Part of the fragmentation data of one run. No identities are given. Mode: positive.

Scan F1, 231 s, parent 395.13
395.132 | 100.0; 377.119 | 40.7; 378.160 | 35.5; 315.123 | 35.4; 379.141 | 33.6; 378.113 | 31.7; 331.118 | 29.5; 361.128 | 29.0; 377.162 | 26.4; 303.123 | 25.6; 313.106 | 25.5; 359.152 | 24.1; 333.134 | 23.3; 331.155 | 22.4; 257.116 | 22.2; 227.107 | 21.8; 285.112 | 21.6; 225.128 | 21.4

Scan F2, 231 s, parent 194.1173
194.118 | 100.0; 135.044 | 54.9; 136.047 | 6.3; 176.107 | 5.8; 107.049 | 5.0; 149.096 | 3.5; 135.080 | 3.3; 107.086 | 2.9; 177.090 | 2.6; 91.054 | 2.2; 121.065 | 2.2; 149.060 | 2.0; 121.101 | 1.9; 150.092 | 1.8; 123.080 | 1.8; 95.049 | 1.7

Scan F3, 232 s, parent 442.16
407.130 | 100.0; 389.119 | 78.3; 361.128 | 77.1; 425.144 | 67.1; 379.141 | 64.6; 343.117 | 55.4; 315.122 | 43.3; 333.132 | 39.6; 273.111 | 38.0; 389.161 | 37.7; 371.113 | 37.1; 299.126 | 35.6; 297.112 | 34.7; 361.166 | 32.6; 259.096 | 32.3; 213.091 | 31.9; 159.080 | 29.8; 319.117 | 29.5

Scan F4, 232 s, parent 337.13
337.128 | 100.0; 320.114 | 39.3; 320.150 | 35.3; 319.123 | 34.4; 292.117 | 23.4; 293.151 | 22.9; 321.139 | 21.0; 291.125 | 19.7; 229.122 | 19.4; 273.113 | 19.3; 274.108 | 19.2; 203.106 | 18.8; 245.116 | 18.0; 213.091 | 17.4; 173.096 | 16.7; 159.117 | 16.2; 301.107 | 15.8; 199.112 | 15.8

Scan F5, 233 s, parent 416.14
381.114 | 100.0; 363.146 | 63.0; 317.138 | 57.7; 335.112 | 54.6; 363.105 | 54.6; 381.163 | 51.6; 289.108 | 40.8; 353.122 | 40.6; 345.134 | 39.8; 317.102 | 39.6; 335.149 | 36.7; 229.122 | 30.8; 227.107 | 29.8; 416.138 | 28.2; 215.107 | 26.7; 245.117 | 26.2; 299.127 | 26.1; 345.096 | 26.1

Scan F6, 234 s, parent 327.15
310.128 | 100.0; 293.138 | 78.8; 293.101 | 69.4; 203.107 | 62.1; 245.118 | 59.7; 263.127 | 58.7; 309.133 | 58.5; 264.121 | 50.6; 175.112 | 50.1; 311.111 | 49.1; 247.133 | 47.5; 189.091 | 47.5; 292.120 | 47.0; 275.127 | 46.7; 247.097 | 45.5; 291.123 | 44.7; 217.124 | 44.0; 191.107 | 43.5

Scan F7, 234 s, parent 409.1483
409.147 | 100.0; 391.140 | 38.8; 392.132 | 38.3; 345.134 | 35.0; 373.129 | 31.3; 393.159 | 30.6; 375.148 | 30.4; 299.128 | 28.6; 346.132 | 26.7; 357.135 | 23.9; 329.138 | 23.5; 375.101 | 23.2; 374.122 | 22.9; 327.123 | 22.1; 363.147 | 22.0; 285.112 | 21.7; 241.122 | 20.2; 347.151 | 19.3

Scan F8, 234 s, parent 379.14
379.139 | 100.0; 361.130 | 31.3; 362.122 | 27.1; 315.123 | 20.7; 362.166 | 18.0; 227.107 | 17.4; 157.102 | 16.7; 363.147 | 16.6; 343.120 | 15.4; 344.116 | 15.3; 334.130 | 14.6; 171.117 | 13.8; 316.121 | 13.3; 211.112 | 13.2; 343.156 | 13.2; 241.123 | 12.9; 229.122 | 12.5; 199.112 | 12.4

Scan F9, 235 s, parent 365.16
365.162 | 100.0; 348.147 | 56.8; 347.155 | 46.5; 301.107 | 35.4; 347.113 | 33.5; 302.141 | 28.2; 349.129 | 27.6; 301.144 | 26.9; 319.120 | 26.8; 231.101 | 26.2; 213.092 | 25.0; 329.140 | 24.4; 320.152 | 23.6; 157.102 | 22.1; 119.086 | 21.1; 123.080 | 20.9; 330.136 | 20.9; 213.128 | 20.5

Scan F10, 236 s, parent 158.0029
125.003 | 100.0; 106.992 | 44.0; 97.008 | 43.4; 128.951 | 13.6; 78.997 | 9.9; 146.961 | 8.9; 135.945 | 6.7; 153.956 | 4.8; 125.961 | 3.1

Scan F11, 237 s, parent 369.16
353.123 | 100.0; 335.112 | 97.8; 335.149 | 77.2; 352.142 | 65.0; 289.106 | 60.3; 289.142 | 57.8; 317.139 | 55.9; 351.148 | 52.0; 231.101 | 51.6; 334.131 | 49.8; 305.138 | 48.3; 353.161 | 46.5; 215.108 | 45.7; 307.117 | 44.3; 317.102 | 44.3; 287.127 | 42.7; 189.091 | 42.7; 333.134 | 42.3

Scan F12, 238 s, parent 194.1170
194.117 | 100.0; 135.044 | 53.5; 136.048 | 5.9; 107.049 | 5.0; 150.092 | 4.5; 149.096 | 4.2; 135.080 | 3.8; 153.091 | 3.5; 93.070 | 3.1; 149.060 | 2.8; 177.091 | 2.5; 121.065 | 2.5; 107.085 | 2.4; 131.085 | 2.0; 110.060 | 2.0; 109.065 | 1.9; 176.071 | 1.8; 178.086 | 1.8

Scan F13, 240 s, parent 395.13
395.126 | 100.0; 377.120 | 58.0; 379.140 | 54.3; 361.130 | 52.0; 378.162 | 48.5; 331.118 | 41.5; 378.121 | 39.1; 333.134 | 37.1; 359.152 | 35.1; 215.107 | 34.0; 360.147 | 33.8; 359.111 | 33.7; 315.122 | 33.7; 271.097 | 31.9; 227.106 | 31.4; 377.169 | 30.2; 201.091 | 30.0; 287.128 | 30.0

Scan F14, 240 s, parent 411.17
377.121 | 100.0; 395.130 | 88.5; 377.165 | 63.2; 331.117 | 57.7; 359.151 | 57.3; 394.151 | 52.9; 349.129 | 51.7; 376.143 | 50.0; 313.143 | 49.9; 331.154 | 48.8; 287.127 | 45.1; 359.112 | 44.6; 303.123 | 43.3; 215.107 | 42.5; 393.162 | 42.0; 227.107 | 40.7; 285.148 | 39.4; 229.122 | 38.4

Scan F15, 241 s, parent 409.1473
409.147 | 100.0; 391.140 | 47.3; 392.132 | 43.1; 375.146 | 29.2; 329.139 | 25.4; 345.135 | 23.5; 373.128 | 22.0; 327.124 | 21.4; 211.112 | 21.3; 364.139 | 21.3; 347.150 | 21.2; 357.133 | 20.7; 301.142 | 20.5; 283.132 | 19.9; 299.126 | 17.7; 393.119 | 17.2; 273.112 | 17.1; 303.122 | 17.0

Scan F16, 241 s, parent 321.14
321.136 | 100.0; 304.119 | 31.9; 303.128 | 28.7; 304.156 | 25.7; 304.191 | 24.4; 215.106 | 23.1; 257.115 | 19.7; 289.119 | 18.5; 276.125 | 17.2; 145.101 | 17.2; 229.122 | 16.9; 275.130 | 16.9; 187.112 | 16.0; 289.976 | 14.8; 173.096 | 14.3; 159.117 | 14.1; 277.154 | 13.6; 107.086 | 13.4

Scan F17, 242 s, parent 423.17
423.168 | 100.0; 389.120 | 44.1; 406.152 | 41.0; 407.129 | 31.5; 405.163 | 30.0; 371.148 | 24.5; 109.065 | 24.4; 315.123 | 23.7; 299.128 | 23.1; 361.125 | 23.1; 343.155 | 22.5; 405.119 | 22.5; 387.146 | 21.7; 343.117 | 21.6; 359.150 | 20.5; 239.106 | 20.4; 227.107 | 19.3; 241.122 | 18.9

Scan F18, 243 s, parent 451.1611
451.158 | 100.0; 371.150 | 29.8; 417.156 | 26.5; 447.345 | 24.6; 415.141 | 23.4; 434.146 | 22.3; 433.153 | 19.8; 435.171 | 19.4; 387.144 | 19.3; 121.065 | 18.8; 369.135 | 18.3; 341.139 | 18.0; 107.086 | 16.8; 199.112 | 16.7; 399.144 | 16.4; 313.144 | 16.1; 215.108 | 15.9; 301.111 | 13.6

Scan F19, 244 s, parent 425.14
425.134 | 100.0; 391.139 | 99.6; 345.133 | 80.0; 409.154 | 79.0; 299.127 | 70.9; 327.122 | 69.3; 373.126 | 65.1; 408.176 | 56.3; 361.128 | 53.4; 363.142 | 53.1; 255.102 | 48.0; 407.128 | 42.7; 317.139 | 42.3; 215.108 | 41.5; 389.119 | 40.4; 390.116 | 40.0; 315.122 | 39.7; 157.101 | 38.0

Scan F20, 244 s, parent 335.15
335.152 | 100.0; 318.135 | 42.9; 317.142 | 33.8; 271.134 | 29.3; 229.122 | 24.7; 173.096 | 22.3; 289.144 | 19.4; 317.104 | 19.0; 243.101 | 18.3; 318.097 | 18.2; 303.132 | 17.2; 225.127 | 16.6; 161.096 | 16.5; 135.080 | 16.5; 171.117 | 16.3; 299.129 | 16.1; 291.130 | 15.8; 272.132 | 15.2

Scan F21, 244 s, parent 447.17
447.175 | 100.0; 430.154 | 49.7; 413.143 | 46.6; 377.122 | 43.4; 349.130 | 40.7; 163.075 | 38.0; 95.049 | 37.5; 137.059 | 37.0; 367.137 | 36.4; 151.075 | 36.0; 395.132 | 35.8; 212.119 | 34.6; 83.049 | 33.0; 429.159 | 20.1; 181.086 | 19.6; 383.152 | 19.2; 109.065 | 19.2; 149.060 | 18.8

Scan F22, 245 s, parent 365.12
365.121 | 100.0; 348.147 | 43.2; 347.147 | 39.3; 347.113 | 35.9; 301.143 | 32.1; 241.122 | 27.8; 301.107 | 24.6; 329.139 | 24.6; 255.101 | 22.2; 320.151 | 20.8; 349.131 | 20.6; 330.136 | 20.5; 231.100 | 20.1; 319.121 | 19.1; 273.113 | 19.0; 213.127 | 18.8; 303.124 | 18.5; 185.096 | 18.3

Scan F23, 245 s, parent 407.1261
407.132 | 100.0; 390.161 | 34.6; 389.125 | 21.5; 361.130 | 20.6; 391.139 | 19.9; 343.117 | 19.8; 389.169 | 18.2; 343.155 | 16.7; 325.108 | 15.5; 372.148 | 15.2; 345.135 | 14.5; 241.122 | 14.4; 362.162 | 14.2; 297.112 | 13.5; 371.151 | 12.7; 315.124 | 12.7; 269.117 | 12.3; 157.101 | 12.0

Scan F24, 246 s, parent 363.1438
363.146 | 100.0; 345.138 | 32.4; 346.134 | 28.5; 299.128 | 20.8; 317.140 | 20.4; 318.138 | 14.9; 300.128 | 13.9; 328.122 | 13.7; 215.107 | 12.8; 197.096 | 12.6; 327.125 | 12.2; 157.102 | 11.9; 159.081 | 11.8; 199.112 | 11.3; 257.117 | 11.2; 346.169 | 10.9; 227.107 | 10.8; 135.080 | 10.7

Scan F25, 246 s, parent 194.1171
194.118 | 100.0; 135.044 | 49.8; 92.050 | 11.4; 136.048 | 6.2; 107.049 | 5.3; 135.081 | 4.5; 121.065 | 4.3; 149.096 | 4.0; 110.060 | 3.1; 149.060 | 2.9; 93.070 | 2.6; 177.091 | 2.5; 107.085 | 2.4; 150.091 | 2.2; 121.101 | 1.8; 153.091 | 1.6

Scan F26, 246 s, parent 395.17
379.139 | 100.0; 378.161 | 92.9; 361.128 | 87.2; 315.122 | 79.1; 378.113 | 78.0; 331.118 | 77.5; 377.120 | 75.8; 333.132 | 70.2; 285.112 | 62.2; 359.111 | 62.1; 215.106 | 60.8; 377.163 | 60.2; 360.146 | 57.8; 349.128 | 57.0; 359.150 | 56.5; 303.123 | 55.5; 332.151 | 52.7; 313.143 | 51.5

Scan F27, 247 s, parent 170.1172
97.101 | 100.0; 107.086 | 91.4; 125.096 | 90.7; 83.086 | 67.1; 170.118 | 65.2; 124.112 | 50.0; 79.054 | 43.5; 135.080 | 40.9; 142.123 | 30.9; 100.112 | 25.0; 93.070 | 20.0; 153.091 | 19.9; 89.071 | 17.2; 148.018 | 16.2; 81.070 | 15.0; 86.060 | 13.2; 97.008 | 11.9; 109.101 | 11.0

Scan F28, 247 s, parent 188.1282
170.118 | 100.0; 125.096 | 38.3; 107.086 | 33.6; 97.101 | 28.1; 135.080 | 26.0; 142.123 | 22.0; 153.091 | 19.0; 171.121 | 14.8; 124.112 | 14.5; 83.086 | 13.2; 79.054 | 8.9; 152.107 | 8.7; 93.070 | 5.2; 126.099 | 4.4; 108.089 | 4.1; 136.084 | 3.2; 143.126 | 3.1; 154.095 | 3.0

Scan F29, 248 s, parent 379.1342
379.138 | 100.0; 361.129 | 35.3; 362.121 | 28.5; 315.123 | 22.9; 362.165 | 22.4; 333.134 | 18.7; 269.117 | 18.3; 287.128 | 17.6; 361.168 | 16.6; 343.118 | 15.9; 363.145 | 15.6; 173.096 | 15.6; 227.108 | 15.6; 317.139 | 15.0; 316.120 | 14.4; 297.112 | 13.8; 255.102 | 13.4; 344.114 | 13.3

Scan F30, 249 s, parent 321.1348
321.133 | 100.0; 304.119 | 36.7; 303.126 | 26.4; 277.155 | 24.9; 276.125 | 21.7; 304.156 | 21.0; 215.106 | 20.4; 257.118 | 19.4; 229.122 | 17.9; 173.096 | 15.1; 305.147 | 14.9; 159.080 | 14.0; 187.112 | 14.0; 287.138 | 13.7; 107.086 | 13.5; 257.154 | 13.3; 275.129 | 13.3; 109.065 | 13.2

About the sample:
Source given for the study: environmental samples
Acquired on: Q Exactive
Preparation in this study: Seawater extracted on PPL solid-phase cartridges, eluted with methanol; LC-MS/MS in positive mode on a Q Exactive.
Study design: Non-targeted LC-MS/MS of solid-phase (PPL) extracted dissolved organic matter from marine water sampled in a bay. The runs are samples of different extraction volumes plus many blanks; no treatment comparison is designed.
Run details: extract: PPL solid-phase extraction; method: positive mode; material: seawater dissolved organic matter
Study: Marine DOM Hawaii K-Bay Survey
